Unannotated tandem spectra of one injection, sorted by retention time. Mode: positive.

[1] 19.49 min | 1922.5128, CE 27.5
145.1020 (42), 157.5406 (49), 179.2847 (60), 208.4322 (59), 241.3437 (50), 245.7051 (53), 469.6970 (66), 472.5664 (62), 498.7597 (62), 531.0906 (74), 535.6598 (62), 920.7867 (76), 1478.0902 (100)

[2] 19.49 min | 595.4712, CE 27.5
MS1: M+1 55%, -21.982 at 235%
67.0547 (53), 81.0700 (42), 91.9507 (100), 93.0703 (75), 95.0857 (33), 107.0861 (32), 121.1013 (52), 151.0239 (41), 194.9112 (35), 224.8171 (39), 240.9660 (38), 257.0914 (33), 346.3618 (39), 595.4686 (35)

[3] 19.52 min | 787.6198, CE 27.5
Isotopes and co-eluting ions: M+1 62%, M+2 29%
91.9482 (9), 91.9536 (12), 130.1481 (5), 184.0742 (100), 185.0782 (12), 278.7492 (7), 627.6804 (8), 746.6340 (12)

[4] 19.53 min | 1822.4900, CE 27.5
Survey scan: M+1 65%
143.3293 (45), 146.1198 (47), 169.9069 (59), 252.3455 (70), 262.7854 (72), 303.4772 (84), 372.8381 (78), 922.9403 (95), 1358.4165 (100)

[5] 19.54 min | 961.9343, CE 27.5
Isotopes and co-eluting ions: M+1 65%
91.9503 (86), 127.0282 (28), 133.8947 (26), 226.2217 (32), 250.7233 (29), 282.2788 (54), 310.3110 (100), 340.3179 (33), 535.4272 (29), 591.5819 (89), 609.6107 (36), 619.6145 (34), 718.6747 (34)

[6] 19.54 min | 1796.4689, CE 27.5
191.8703 (63), 229.3064 (67), 297.7310 (63), 318.2515 (69), 462.0479 (79), 577.2766 (100), 853.0325 (86)

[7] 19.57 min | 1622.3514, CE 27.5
573.4956 (4), 595.4727 (15), 596.4772 (6), 619.4739 (16), 623.5026 (5), 645.4873 (14), 646.4957 (10), 745.6406 (7), 746.6370 (6), 771.6491 (4), 772.6575 (7), 873.6963 (29), 874.7008 (32), 899.7131 (100), 899.8807 (6), 900.7164 (95), 1254.2263 (4), 1414.0209 (4)

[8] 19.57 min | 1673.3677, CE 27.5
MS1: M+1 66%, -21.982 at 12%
623.5063 (7), 625.5274 (4), 645.4893 (25), 646.4938 (13), 647.5047 (5), 668.4745 (4), 669.4850 (6), 923.7189 (11), 924.7205 (5), 949.7293 (100), 950.7340 (87)

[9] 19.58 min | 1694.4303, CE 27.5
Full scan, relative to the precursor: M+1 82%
137.6852 (59), 203.1796 (84), 232.4824 (75), 242.4320 (79), 319.9941 (79), 378.3414 (75), 405.8568 (100), 435.1658 (81), 537.9608 (85)

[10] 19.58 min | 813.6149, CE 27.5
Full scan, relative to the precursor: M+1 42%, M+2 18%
71.0860 (4), 90.9771 (11), 91.9519 (21), 109.1021 (4), 184.0739 (52), 219.1144 (5), 410.7433 (5), 467.4106 (11), 489.3954 (13), 495.4403 (11), 517.4248 (13), 523.4728 (13), 545.4551 (9), 745.6344 (100)

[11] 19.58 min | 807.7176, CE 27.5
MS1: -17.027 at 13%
59.0608 (47), 91.9523 (100), 184.0738 (39), 450.3806 (25), 470.0750 (26), 555.0848 (24), 639.4165 (24), 755.7925 (25)

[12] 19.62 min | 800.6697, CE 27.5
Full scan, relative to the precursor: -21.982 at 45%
88.9635 (19), 91.9491 (72), 97.9265 (19), 142.0196 (21), 184.0733 (26), 575.5837 (27), 800.6736 (100)

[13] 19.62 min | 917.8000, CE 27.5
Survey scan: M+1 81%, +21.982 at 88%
67.0549 (42), 81.0703 (99), 91.9481 (64), 91.9541 (100), 95.0861 (54), 623.3030 (48), 787.9127 (49), 899.8638 (48)

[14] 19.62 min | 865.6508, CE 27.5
85.0961 (20), 91.9478 (55), 91.9542 (100), 97.0346 (20), 116.9833 (19), 579.1087 (22), 758.3453 (22), 797.6585 (78)

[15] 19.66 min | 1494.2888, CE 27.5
467.4139 (12), 489.3919 (10), 490.3968 (7), 495.4399 (4), 517.4216 (5), 521.4577 (5), 522.4617 (4), 523.4725 (6), 543.4382 (7), 544.4402 (5), 545.4548 (7), 549.4869 (5), 571.4698 (6), 745.6346 (45), 746.6371 (46), 771.6503 (100), 772.6533 (87)

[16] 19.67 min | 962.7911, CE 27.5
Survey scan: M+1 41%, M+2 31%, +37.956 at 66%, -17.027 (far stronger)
74.9843 (39), 91.9485 (100), 91.9545 (78), 110.9005 (47), 192.9928 (45), 358.8168 (50), 548.7258 (51)

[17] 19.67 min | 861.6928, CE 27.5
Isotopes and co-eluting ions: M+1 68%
60.0561 (39), 60.0812 (68), 91.9477 (48), 91.9541 (100), 215.8809 (18), 331.1991 (19), 370.9808 (19), 611.8660 (23), 621.4816 (30), 861.6873 (77)

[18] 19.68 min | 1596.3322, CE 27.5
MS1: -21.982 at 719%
136.5568 (13), 162.9064 (15), 183.1748 (16), 205.1808 (15), 213.8697 (14), 267.5740 (16), 285.8943 (15), 288.2192 (20), 421.2951 (23), 459.6250 (19), 495.4397 (24), 519.4420 (43), 520.4492 (32), 521.4565 (37), 522.4626 (34), 656.8416 (22), 873.6963 (100), 991.6000 (21)

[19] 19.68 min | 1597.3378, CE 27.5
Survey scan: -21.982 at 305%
110.4163 (15), 139.2153 (16), 155.7380 (24), 165.0920 (19), 230.3938 (25), 247.6424 (24), 729.3851 (36), 823.6976 (66), 832.7453 (37), 873.7047 (97), 874.7065 (100), 1278.2839 (45), 1296.2715 (35)

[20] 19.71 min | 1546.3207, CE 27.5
519.4487 (8), 520.4446 (5), 521.4603 (8), 541.4222 (12), 542.4307 (9), 543.4437 (11), 544.4451 (5), 623.5046 (8), 745.6353 (20), 746.6365 (16), 771.6489 (17), 772.6559 (16), 797.6671 (31), 798.6709 (34), 823.6810 (100), 824.6853 (87), 824.8323 (4)

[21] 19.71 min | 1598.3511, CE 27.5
410.1741 (4), 495.4411 (4), 519.4438 (13), 520.4476 (7), 521.4614 (12), 541.4272 (18), 542.4277 (6), 543.4398 (9), 569.4582 (7), 575.5107 (6), 597.4854 (7), 601.5275 (5), 602.5220 (4), 623.5084 (8), 771.6484 (5), 772.6536 (7), 797.6653 (71), 798.6685 (67), 823.6816 (100), 824.6849 (92), 849.6945 (10), 850.7049 (13), 1206.6974 (5)

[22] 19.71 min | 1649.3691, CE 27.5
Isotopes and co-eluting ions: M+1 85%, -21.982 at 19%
439.2817 (4), 599.5028 (7), 621.4907 (12), 622.4929 (9), 624.5023 (7), 645.4866 (28), 646.4947 (16), 665.7909 (4), 874.7103 (6), 899.7110 (6), 900.7308 (6), 925.7307 (98), 925.9144 (6), 926.7307 (100), 926.9038 (7), 1252.1984 (5), 1562.5236 (5)

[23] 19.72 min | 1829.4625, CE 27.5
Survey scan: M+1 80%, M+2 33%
337.2740 (4), 621.4831 (11), 622.4844 (4), 623.5046 (6), 645.4877 (20), 646.4931 (9), 925.7287 (100), 926.7323 (51)

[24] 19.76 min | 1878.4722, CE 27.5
313.0634 (4), 318.1803 (5), 328.9676 (5), 351.2298 (5), 432.7750 (5), 434.0667 (6), 621.4839 (9), 623.5042 (6), 645.4888 (17), 646.4907 (9), 647.5032 (8), 649.5220 (9), 652.8284 (5), 671.5068 (15), 925.7282 (56), 926.7353 (25), 975.7430 (100), 976.7495 (51), 1539.5742 (5)

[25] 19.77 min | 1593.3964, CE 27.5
119.8881 (21), 123.1171 (21), 125.1183 (24), 142.3690 (27), 154.3852 (26), 182.6147 (25), 204.0889 (35), 519.4421 (100), 521.4599 (100), 573.4910 (62), 601.5237 (46), 774.0291 (47), 946.7385 (46), 1083.1876 (52)

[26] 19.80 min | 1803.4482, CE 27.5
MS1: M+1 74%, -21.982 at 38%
221.1595 (4), 221.5596 (4), 279.1234 (6), 339.2889 (6), 351.2296 (6), 621.4921 (15), 643.4733 (13), 645.4871 (17), 646.4925 (7), 647.5063 (22), 671.5033 (24), 693.4924 (10), 849.6987 (29), 850.7095 (13), 875.7108 (11), 899.7079 (51), 900.7155 (22), 925.7257 (55), 926.7225 (33), 949.7248 (26), 950.7413 (11), 975.7452 (100), 976.7538 (58), 1085.9944 (7), 1593.6025 (8)

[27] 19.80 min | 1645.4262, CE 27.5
114.7637 (13), 120.8888 (14), 138.9240 (16), 158.4255 (16), 181.6260 (18), 184.8502 (19), 197.1906 (19), 262.8810 (24), 308.4009 (23), 388.0579 (19), 417.8495 (21), 518.5490 (25), 519.4447 (28), 547.4758 (43), 573.4925 (100), 599.5085 (87), 1060.5698 (33), 1302.9728 (40)

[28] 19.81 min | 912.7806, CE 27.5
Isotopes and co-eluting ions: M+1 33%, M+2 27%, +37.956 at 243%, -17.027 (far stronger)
79.8947 (38), 91.9485 (100), 91.9545 (76), 184.0009 (42), 268.2155 (48), 431.2756 (42), 868.7977 (54)

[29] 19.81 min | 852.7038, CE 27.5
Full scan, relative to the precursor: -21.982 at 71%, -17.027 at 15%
64.9624 (7), 91.9494 (65), 91.9558 (16), 219.7609 (10), 592.5433 (9), 616.7222 (9), 624.4830 (9), 678.9869 (10), 783.1618 (9), 852.7065 (100)

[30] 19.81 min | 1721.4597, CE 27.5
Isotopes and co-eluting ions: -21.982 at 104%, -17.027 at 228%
120.5181 (38), 140.7260 (58), 175.4312 (54), 429.3445 (68), 522.1030 (75), 547.4752 (100), 599.5016 (89), 1325.3629 (88)

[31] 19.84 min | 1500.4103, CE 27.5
126.8710 (22), 147.4819 (24), 149.0451 (24), 154.5146 (22), 155.6184 (20), 167.0561 (32), 175.4253 (20), 225.0436 (62), 239.0954 (58), 299.0623 (100), 308.3756 (28), 355.0714 (43), 359.0297 (52), 391.8148 (22), 507.2112 (26), 518.5460 (27), 831.3024 (27), 983.3039 (29)

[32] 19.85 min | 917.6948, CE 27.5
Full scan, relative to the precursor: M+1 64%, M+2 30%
66.8031 (15), 75.2559 (17), 91.9535 (84), 111.8826 (17), 166.7287 (18), 184.7707 (18), 232.6519 (18), 849.7062 (100)

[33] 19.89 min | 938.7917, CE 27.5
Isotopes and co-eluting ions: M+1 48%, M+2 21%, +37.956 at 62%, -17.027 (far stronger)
91.9516 (100), 95.0853 (24), 450.1377 (20), 822.0524 (26)

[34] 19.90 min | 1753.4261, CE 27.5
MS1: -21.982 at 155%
121.1011 (13), 135.1173 (13), 135.9620 (12), 263.2371 (27), 302.3456 (15), 310.1280 (16), 435.9591 (19), 570.1443 (20), 573.4908 (38), 574.4982 (24), 575.4998 (25), 599.5084 (65), 600.5104 (100), 601.5157 (63), 621.4966 (22), 873.7010 (61), 875.7140 (35), 899.7178 (58), 900.7251 (36), 901.7308 (52), 902.7292 (28), 925.7321 (45), 926.7299 (53), 946.4908 (22), 987.7296 (22)

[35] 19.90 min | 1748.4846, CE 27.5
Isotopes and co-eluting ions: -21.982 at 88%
121.1014 (20), 192.2440 (22), 205.0720 (23), 457.1118 (28), 471.5171 (27), 478.8472 (28), 573.4871 (48), 599.5059 (100), 682.0956 (37), 728.9994 (32), 895.6260 (36), 1371.0798 (36)

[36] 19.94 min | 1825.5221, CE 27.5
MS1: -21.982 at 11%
131.0860 (9), 133.1013 (13), 135.1172 (10), 147.1173 (8), 149.1335 (6), 159.1173 (5), 161.1333 (6), 163.1488 (8), 171.1169 (4), 175.1484 (4), 201.1649 (5), 203.1804 (7), 245.2275 (5), 263.2388 (14), 269.2288 (5), 337.2745 (21), 339.2903 (6), 597.4919 (5), 599.5055 (100), 600.5081 (27), 601.5208 (30), 602.5276 (12), 623.5091 (9), 625.5233 (12), 647.5122 (8), 649.5268 (11), 650.5259 (6), 981.1877 (4), 1144.3959 (5), 1510.0298 (4)

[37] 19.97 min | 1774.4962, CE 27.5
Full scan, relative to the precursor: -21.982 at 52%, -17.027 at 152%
123.1169 (15), 126.0505 (7), 131.0852 (8), 133.1010 (15), 135.1168 (28), 144.5473 (8), 145.1008 (12), 147.1162 (14), 149.1316 (13), 180.6545 (9), 181.6462 (9), 203.8851 (9), 209.1341 (12), 252.5673 (11), 263.2369 (17), 306.5333 (11), 337.2763 (15), 386.7217 (11), 460.5852 (12), 549.4910 (24), 573.4916 (31), 575.5040 (100), 576.5070 (33), 597.4899 (38), 599.5084 (49), 601.5228 (19), 620.4464 (14), 623.5063 (21)

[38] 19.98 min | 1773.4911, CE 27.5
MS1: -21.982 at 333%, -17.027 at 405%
123.1168 (7), 131.0867 (10), 135.1175 (11), 161.3930 (9), 192.9115 (9), 229.1683 (11), 299.1709 (10), 374.2012 (13), 377.0448 (11), 549.4916 (25), 573.4920 (21), 575.5068 (100), 577.9132 (15), 597.4960 (20), 599.5053 (35), 623.5099 (18), 647.5153 (13), 1617.1119 (16), 1674.0013 (18)

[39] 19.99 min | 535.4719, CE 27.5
57.0704 (68), 69.0703 (52), 71.0859 (90), 81.0703 (63), 83.0859 (86), 91.9514 (100), 95.0860 (79), 97.1013 (59), 109.1020 (58), 121.1016 (40), 123.1179 (42), 535.4683 (80)

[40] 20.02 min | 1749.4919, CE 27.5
121.1010 (14), 123.1168 (11), 131.0857 (4), 133.1008 (7), 135.1168 (11), 137.1325 (5), 145.1014 (6), 147.1172 (6), 149.1327 (7), 151.1491 (5), 163.1484 (11), 175.1483 (7), 177.1631 (6), 243.2114 (10), 245.2271 (8), 261.2224 (18), 263.2374 (18), 313.2737 (6), 337.2762 (15), 339.2933 (6), 381.7427 (5), 535.8853 (5), 569.3197 (5), 573.4883 (29), 574.4916 (8), 575.5059 (43), 576.5110 (22), 597.4890 (43), 598.4957 (13), 599.5056 (100), 600.5132 (35), 601.5187 (23), 602.5218 (12), 1397.2228 (7)

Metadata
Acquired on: Thermo Q Exactive Orbitrap
Sample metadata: run type: pooled QC; chromatography: Reversed phase; Thermo Acclaim C30 (150 x 2.1mm,3um); material: Blood (plasma)
Dataset: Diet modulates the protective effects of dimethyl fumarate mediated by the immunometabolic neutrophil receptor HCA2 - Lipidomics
